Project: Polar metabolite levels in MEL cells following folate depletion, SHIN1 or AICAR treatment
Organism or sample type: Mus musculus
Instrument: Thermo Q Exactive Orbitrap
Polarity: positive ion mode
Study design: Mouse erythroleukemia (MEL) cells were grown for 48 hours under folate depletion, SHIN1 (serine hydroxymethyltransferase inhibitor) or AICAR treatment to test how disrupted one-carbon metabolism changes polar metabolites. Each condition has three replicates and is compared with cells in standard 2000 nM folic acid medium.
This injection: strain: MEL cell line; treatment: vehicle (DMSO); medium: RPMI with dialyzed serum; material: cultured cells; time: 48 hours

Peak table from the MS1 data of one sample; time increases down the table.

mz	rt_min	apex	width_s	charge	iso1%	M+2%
273.001	7.87	3.1e5	13	-	-	-
246.109	7.87	2.7e5	21	-	-	-
217.035	7.87	2.5e5	14	-	-	-
222.043	7.87	2.5e5	27	-	-	-
119.082	7.87	2.2e5	46	-	-	-
332.062	7.91	9.0e5	23	1	18	-
236.014	7.91	7.0e5	21	-	-	-
136.062	7.91	5.6e5	55	-	-	-
90.032	7.91	5.6e5	16	-	-	-
186.160	7.91	5.3e5	25	-	-	-
354.044	7.91	3.9e5	24	1	21	-
426.370	7.91	2.7e5	15	-	-	-
130.159	7.91	2.3e5	64	-	-	-
218.114	7.91	2.2e5	18	-	-	-
111.017	7.95	7.1e5	16	-	-	-
89.038	7.95	5.9e5	14	-	-	-
123.041	7.95	5.2e5	50	-	-	-
158.166	7.95	3.0e5	27	-	-	-
239.078	7.95	2.9e5	18	-	-	-
178.059	7.95	2.4e5	9	-	-	-
371.113	7.99	3.1e5	10	1	7	-
192.098	7.99	3.1e5	16	-	-	-
129.139	7.99	2.3e5	21	-	-	-
266.070	8.01	7.6e5	11	1	14	-
255.098	8.01	2.3e5	10	-	-	-
385.129	8.03	1.5e6	10	1	14	1
205.082	8.03	1.2e6	21	-	-	-
212.056	8.03	9.3e5	14	-	-	-
264.108	8.03	8.4e5	10	-	-	-
202.071	8.03	8.0e5	18	-	-	-
261.084	8.03	6.3e5	9	-	-	-
244.079	8.03	6.2e5	23	-	-	-
230.114	8.03	4.7e5	21	-	-	-
289.103	8.03	2.7e5	23	-	-	-
158.154	8.03	2.6e5	82	-	-	-
295.087	8.03	2.5e5	19	-	-	-
237.108	8.03	2.4e5	16	-	-	-
316.114	8.03	2.3e5	26	-	-	-
261.144	8.03	2.2e5	18	-	-	-
145.061	8.03	2.1e5	48	-	-	-
310.114	8.05	2.6e5	11	-	-	-
155.045	8.07	1.8e6	11	-	-	-
185.092	8.07	1.7e6	46	-	-	-
195.038	8.07	1.0e6	16	-	-	-
213.124	8.07	9.2e5	30	-	-	-
250.092	8.07	7.1e5	67	-	-	-
350.102	8.07	6.5e5	9	-	-	-
317.098	8.07	6.4e5	10	1	6	-
147.023	8.07	5.1e5	16	-	-	-
163.072	8.07	4.9e5	25	-	-	-
141.066	8.07	4.6e5	34	-	-	-
141.030	8.07	4.5e5	18	-	-	-
224.059	8.07	4.2e5	16	-	-	-
252.108	8.07	4.1e5	25	-	-	-
236.077	8.07	3.5e5	16	-	-	-
304.083	8.07	2.8e5	14	-	-	-
194.042	8.07	2.5e5	16	-	-	-
167.075	8.07	2.5e5	21	-	-	-
341.146	8.07	2.3e5	10	-	-	-
276.119	8.07	2.2e5	14	-	-	-
380.149	8.08	4.1e5	9	1	23	-
287.088	8.10	1.7e6	10	1	12	-
146.045	8.10	1.2e6	41	-	-	-
229.043	8.10	1.1e6	11	-	-	-
243.098	8.10	9.3e5	14	-	-	-
405.571	8.10	7.7e5	10	2	27	-
200.017	8.10	7.5e5	43	-	-	-
259.093	8.10	7.3e5	11	1	15	25
240.108	8.10	7.0e5	11	-	-	-
246.022	8.10	5.3e5	11	-	-	-
365.083	8.10	4.6e5	9	-	-	-
245.030	8.10	4.5e5	16	-	-	-
280.067	8.10	4.0e5	8	-	-	-
188.019	8.10	3.3e5	27	-	-	-
245.038	8.10	3.1e5	11	-	-	-
344.182	8.10	2.9e5	15	1	7	-
228.012	8.10	2.4e5	9	-	-	-
281.098	8.10	2.3e5	19	-	-	-
315.083	8.12	1.3e6	11	1	15	-
443.111	8.12	2.4e5	9	-	-	-
117.066	8.14	9.7e5	23	-	-	-
189.051	8.14	6.8e5	14	-	-	-
167.053	8.14	4.1e5	9	-	-	-
218.988	8.14	3.8e5	14	-	-	-
205.046	8.14	3.4e5	14	-	-	-
344.117	8.14	2.4e5	9	-	-	-
279.047	8.16	1.0e6	11	-	-	-
172.075	8.18	1.1e6	14	-	-	-
175.024	8.18	9.7e5	30	-	-	-
147.077	8.18	8.5e5	39	-	-	-
194.049	8.18	8.2e5	11	-	-	-
442.979	8.18	7.4e5	13	1	12	-
158.093	8.18	7.1e5	21	-	-	-
313.053	8.18	6.1e5	11	-	-	-
172.057	8.18	5.2e5	14	-	-	-
262.106	8.18	4.4e5	10	-	-	-
194.118	8.18	3.9e5	98	-	-	-
172.128	8.18	3.6e5	14	-	-	-
295.024	8.18	3.6e5	10	-	-	-
276.066	8.18	3.4e5	9	1	32	-
